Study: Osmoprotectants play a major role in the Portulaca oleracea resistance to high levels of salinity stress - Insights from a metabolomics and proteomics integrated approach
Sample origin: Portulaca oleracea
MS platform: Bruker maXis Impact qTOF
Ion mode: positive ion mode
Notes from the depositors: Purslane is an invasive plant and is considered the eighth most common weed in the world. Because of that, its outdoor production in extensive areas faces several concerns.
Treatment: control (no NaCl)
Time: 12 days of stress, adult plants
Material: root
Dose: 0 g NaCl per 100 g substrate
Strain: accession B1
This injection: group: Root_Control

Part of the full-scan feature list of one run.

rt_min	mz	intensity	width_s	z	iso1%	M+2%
4.29	779.564	7.1e2	7	-	-	-
4.30	388.254	1.1e3	42	-	-	-
4.30	722.515	9.9e2	19	-	-	-
4.30	438.379	8.4e2	7	-	-	-
4.30	681.160	7.2e2	10	-	-	-
4.31	345.136	1.1e3	6	-	-	-
4.31	758.883	1.0e3	13	-	-	-
4.31	373.934	8.0e2	8	-	-	-
4.31	431.241	1.0e3	29	-	-	-
4.31	642.801	9.2e2	8	-	-	-
4.31	1012.726	8.2e2	5	-	-	-
4.31	983.702	7.5e2	11	-	-	-
4.32	469.480	8.8e2	18	-	-	-
4.32	506.851	8.2e2	5	-	-	-
4.32	395.389	8.0e2	4	-	-	-
4.32	362.865	7.0e2	10	-	-	-
4.33	875.301	1.0e3	7	-	-	-
4.33	466.469	9.4e2	20	-	-	-
4.33	331.922	8.7e2	14	-	-	-
4.33	526.432	8.7e2	7	-	-	-
4.33	554.461	8.5e2	5	-	-	-
4.33	1042.242	6.9e2	2	-	-	-
4.34	838.599	1.2e3	31	-	-	-
4.34	306.895	1.0e3	6	-	-	-
4.36	495.833	1.2e3	3	-	-	-
4.36	294.875	7.4e2	3	-	-	-
4.36	435.456	1.2e3	11	-	-	-
4.36	378.900	8.9e2	6	-	-	-
4.36	367.112	6.8e2	6	-	-	-
4.37	739.202	1.1e3	7	-	-	-
4.37	926.163	1.0e3	8	-	-	-
4.37	417.445	8.5e2	8	-	-	-
4.37	913.996	7.6e2	12	-	-	-
4.38	897.140	9.2e2	18	-	-	-
4.38	1041.741	8.8e2	9	-	-	-
4.38	468.389	7.4e2	8	-	-	-
4.39	471.795	8.7e2	9	-	-	-
4.40	984.202	1.2e3	10	-	-	-
4.41	810.079	8.6e2	18	-	-	-
4.41	411.362	8.1e2	10	-	-	-
4.41	1070.766	8.0e2	3	-	-	-
4.41	662.147	7.8e2	9	-	-	-
4.41	952.691	7.1e2	5	-	-	-
4.41	1222.990	6.9e2	3	-	-	-
4.41	339.345	1.1e3	29	-	-	-
4.41	345.141	1.1e3	12	-	-	-
4.41	406.329	9.3e2	11	-	-	-
4.41	875.303	9.0e2	3	-	-	-
4.41	835.937	7.9e2	7	-	-	-
4.41	874.633	7.4e2	4	-	-	-
4.41	330.176	6.7e2	8	-	-	-
4.42	570.456	9.0e2	12	-	-	-
4.43	475.448	1.0e3	13	-	-	-
4.43	300.896	9.2e2	18	-	-	-
4.43	308.195	8.1e2	9	-	-	-
4.44	778.566	9.5e2	15	-	-	-
4.44	397.272	9.2e2	7	-	-	-
4.44	452.393	7.2e2	5	-	-	-
4.45	797.913	8.2e2	9	-	-	-
4.46	955.182	1.1e3	50	-	-	-
4.46	324.152	9.0e2	17	-	-	-
4.46	490.859	8.6e2	10	-	-	-
4.46	512.414	8.2e2	10	-	-	-
4.47	777.895	1.3e3	21	-	-	-
4.47	413.335	9.5e2	6	-	-	-
4.47	700.508	9.0e2	20	-	-	-
4.47	354.284	8.5e2	7	-	-	-
4.47	549.405	7.9e2	9	-	-	-
4.48	494.430	1.2e3	10	-	-	-
4.48	430.912	1.1e3	38	-	-	-
4.48	472.444	8.0e2	8	-	-	-
4.50	433.333	1.1e3	23	-	-	-
4.50	457.489	9.3e2	9	-	-	-
4.50	926.665	7.8e2	10	-	-	-
4.51	808.581	8.5e2	10	-	-	-
4.51	666.462	1.3e3	9	-	-	-
4.51	722.513	9.4e2	9	-	-	-
4.51	830.670	9.4e2	8	-	-	-
4.51	855.285	8.0e2	9	-	-	-
4.51	550.629	7.8e2	10	-	-	-
4.51	472.507	7.7e2	7	-	-	-
4.52	526.429	7.9e2	6	-	-	-
4.52	693.493	7.7e2	14	-	-	-
4.53	1012.725	6.8e2	7	-	-	-
4.54	926.159	1.0e3	7	-	-	-
4.54	840.652	7.4e2	5	-	-	-
4.54	855.953	6.8e2	6	-	-	-
4.55	437.471	1.2e3	12	-	-	-
4.55	748.583	9.2e2	8	-	-	-
4.55	720.524	7.6e2	13	-	-	-
4.55	359.316	7.6e2	7	-	-	-
4.56	797.244	1.2e3	14	-	-	-
4.56	852.654	1.1e3	10	-	-	-
4.56	506.854	7.2e2	6	-	-	-
4.56	809.578	1.1e3	51	-	-	-
4.57	739.203	1.0e3	9	-	-	-
4.57	495.832	9.4e2	8	-	-	-
4.57	817.261	6.9e2	7	-	-	-
4.58	894.316	7.9e2	9	-	-	-
4.58	1070.760	7.8e2	9	-	-	-
4.59	313.274	1.2e3	14	-	-	-
4.59	700.841	1.0e3	29	-	-	-
4.59	1042.246	8.5e2	21	-	-	-
4.59	816.590	8.5e2	6	-	-	-
4.59	327.079	7.0e2	5	-	-	-
4.61	661.813	1.1e3	42	-	-	-
4.61	875.301	9.4e2	6	-	-	-
4.61	509.849	7.4e2	8	-	-	-
4.63	371.228	1.1e3	29	-	-	-
4.63	751.535	9.2e2	26	-	-	-
4.63	362.864	8.0e2	6	-	-	-
4.63	855.284	7.8e2	7	-	-	-
4.63	926.662	7.7e2	2	-	-	-
4.63	406.330	7.0e2	10	-	-	-
4.64	954.682	1.3e3	34	-	-	-
4.64	839.099	1.1e3	17	-	-	-
4.64	471.794	1.0e3	9	-	-	-
4.64	720.524	7.6e2	7	-	-	-
4.64	433.333	7.2e2	2	-	-	-
4.65	457.264	1.2e3	4	-	-	-
4.65	896.639	1.0e3	46	-	-	-
4.65	642.467	8.8e2	3	-	-	-
4.65	669.507	7.7e2	14	-	-	-
4.66	345.134	9.4e2	3	-	-	-
4.66	591.496	8.5e2	9	-	-	-
4.66	1071.264	8.0e2	12	-	-	-
4.66	616.500	8.0e2	6	-	-	-
4.67	300.928	6.9e2	2	-	-	-
4.68	378.900	1.0e3	34	-	-	-
4.68	1222.991	8.7e2	3	-	-	-
4.69	810.078	9.5e2	14	-	-	-
4.69	306.894	9.0e2	26	-	-	-
4.69	331.922	7.7e2	5	-	-	-
4.70	983.703	1.1e3	20	-	-	-
4.70	894.649	1.0e3	12	-	-	-
4.70	780.555	1.0e3	51	2	86	-
4.70	959.964	7.6e2	10	-	-	-
4.70	642.801	7.5e2	6	-	-	-
4.71	359.316	8.6e2	7	-	-	-
4.71	315.156	8.4e2	14	-	-	-
4.71	684.202	7.4e2	11	-	-	-
4.72	430.912	1.2e3	10	-	-	-
4.72	868.120	1.2e3	52	-	-	-
4.72	550.629	7.0e2	6	-	-	-
4.73	300.895	1.0e3	14	-	-	-
4.73	354.284	9.6e2	13	-	-	-
4.73	623.030	8.6e2	21	-	-	-
4.73	299.258	8.0e2	12	-	-	-
4.73	372.882	7.1e2	3	-	-	-
4.74	700.508	1.1e3	9	-	-	-
4.74	461.362	9.6e2	69	-	-	-
4.74	412.367	8.3e2	4	-	-	-
4.74	415.272	7.3e2	5	-	-	-
4.74	816.590	6.8e2	6	-	-	-
4.75	654.331	9.2e2	4	-	-	-
4.75	299.873	9.2e2	15	-	-	-
4.75	617.511	1.0e3	14	-	-	-
4.75	490.861	8.9e2	23	-	-	-
4.75	492.881	8.3e2	5	-	-	-
4.76	431.241	1.1e3	33	-	-	-
4.76	797.913	1.0e3	9	-	-	-
4.76	345.141	1.0e3	10	-	-	-
4.76	778.567	9.9e2	8	-	-	-
4.76	897.142	8.3e2	6	-	-	-
4.76	340.257	7.4e2	4	-	-	-
4.77	1013.224	1.0e3	39	-	-	-
4.77	432.279	9.0e2	4	-	-	-
4.77	758.219	7.3e2	16	-	-	-
4.77	720.522	6.8e2	4	-	-	-
4.78	720.189	1.2e3	114	-	-	-
4.78	315.156	1.1e3	25	-	-	-
4.78	722.514	8.3e2	9	-	-	-
4.78	406.330	7.6e2	3	-	-	-
4.78	452.393	7.5e2	8	-	-	-
4.78	397.271	6.8e2	9	-	-	-
4.79	336.927	6.9e2	3	-	-	-
4.80	522.597	7.6e2	3	-	-	-
4.80	1128.807	6.8e2	6	-	-	-
4.81	388.254	1.3e3	99	-	-	-
4.81	344.228	1.1e3	12	-	-	-
4.82	523.863	1.2e3	54	-	-	-
4.82	471.796	8.6e2	11	-	-	-
4.83	397.347	1.3e3	10	-	-	-
4.83	1042.245	9.4e2	15	2	71	-
4.83	955.688	7.8e2	2	-	-	-
4.84	839.099	9.8e2	23	-	-	-
4.84	984.708	8.2e2	4	-	-	-
4.84	433.334	7.4e2	8	-	-	-
4.85	777.896	9.6e2	6	-	-	-
4.85	867.621	9.3e2	8	-	-	-
4.85	438.378	8.4e2	21	-	-	-
4.85	495.833	7.7e2	4	-	-	-
4.85	760.582	7.2e2	3	-	-	-
4.85	477.822	7.9e2	3	-	-	-
4.86	410.350	1.3e3	8	-	-	-
4.88	509.847	7.6e2	6	-	-	-
4.89	345.134	8.9e2	8	-	-	-
4.89	406.329	8.8e2	11	-	-	-
4.89	550.629	7.0e2	3	-	-	-
4.90	720.524	1.1e3	6	-	-	-
